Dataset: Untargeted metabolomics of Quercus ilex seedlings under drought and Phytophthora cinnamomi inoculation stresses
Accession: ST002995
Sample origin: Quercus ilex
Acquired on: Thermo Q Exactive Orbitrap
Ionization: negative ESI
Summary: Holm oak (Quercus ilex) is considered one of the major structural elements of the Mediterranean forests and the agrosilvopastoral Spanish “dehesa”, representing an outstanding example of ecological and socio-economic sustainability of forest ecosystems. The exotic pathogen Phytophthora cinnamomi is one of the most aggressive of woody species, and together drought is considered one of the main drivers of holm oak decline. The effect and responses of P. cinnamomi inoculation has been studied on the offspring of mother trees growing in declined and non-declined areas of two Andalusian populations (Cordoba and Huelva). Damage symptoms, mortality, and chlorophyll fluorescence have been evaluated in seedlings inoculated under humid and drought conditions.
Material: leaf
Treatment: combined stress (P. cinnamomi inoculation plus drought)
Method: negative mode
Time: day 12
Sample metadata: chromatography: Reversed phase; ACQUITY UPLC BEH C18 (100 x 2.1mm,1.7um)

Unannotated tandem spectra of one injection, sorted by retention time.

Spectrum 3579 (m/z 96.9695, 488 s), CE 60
strong (>30%): 78.9591
medium (5-30%): 96.9696

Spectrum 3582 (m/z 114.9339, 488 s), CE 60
strong (>30%): 68.9958 114.9341 97.9314
weak (<5%): 99.9256 69.9991

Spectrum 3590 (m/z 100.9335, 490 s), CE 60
strong (>30%): 100.9337
medium (5-30%): 83.9309
weak (<5%): 73.0296

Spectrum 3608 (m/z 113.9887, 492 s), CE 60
strong (>30%): 68.9958 69.9991
weak (<5%): 113.9890

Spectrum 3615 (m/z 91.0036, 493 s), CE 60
strong (>30%): 61.4086 75.9890 74.1361

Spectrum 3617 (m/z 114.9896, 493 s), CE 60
strong (>30%): 68.9958 97.9314
weak (<5%): 99.9258 69.9991 114.9897

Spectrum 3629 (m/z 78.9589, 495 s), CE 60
strong (>30%): 78.9591
weak (<5%): 62.9641

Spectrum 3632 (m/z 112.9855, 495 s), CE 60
strong (>30%): 68.9958
weak (<5%): 112.9857

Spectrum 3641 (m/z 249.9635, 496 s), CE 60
strong (>30%): 68.9958 112.9856 113.9890 69.9992
medium (5-30%): 60.9872 154.9740 155.9772 58.9914

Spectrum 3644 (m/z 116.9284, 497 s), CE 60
strong (>30%): 116.9286 99.9259

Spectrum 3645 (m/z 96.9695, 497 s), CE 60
strong (>30%): 78.9591
medium (5-30%): 96.9696

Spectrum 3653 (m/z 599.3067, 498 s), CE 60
strong (>30%): 59.0138 185.1190 68.9959 113.0243 526.0628 73.0295 460.7404 95.0626 176.9329
medium (5-30%): 71.0139 107.9814
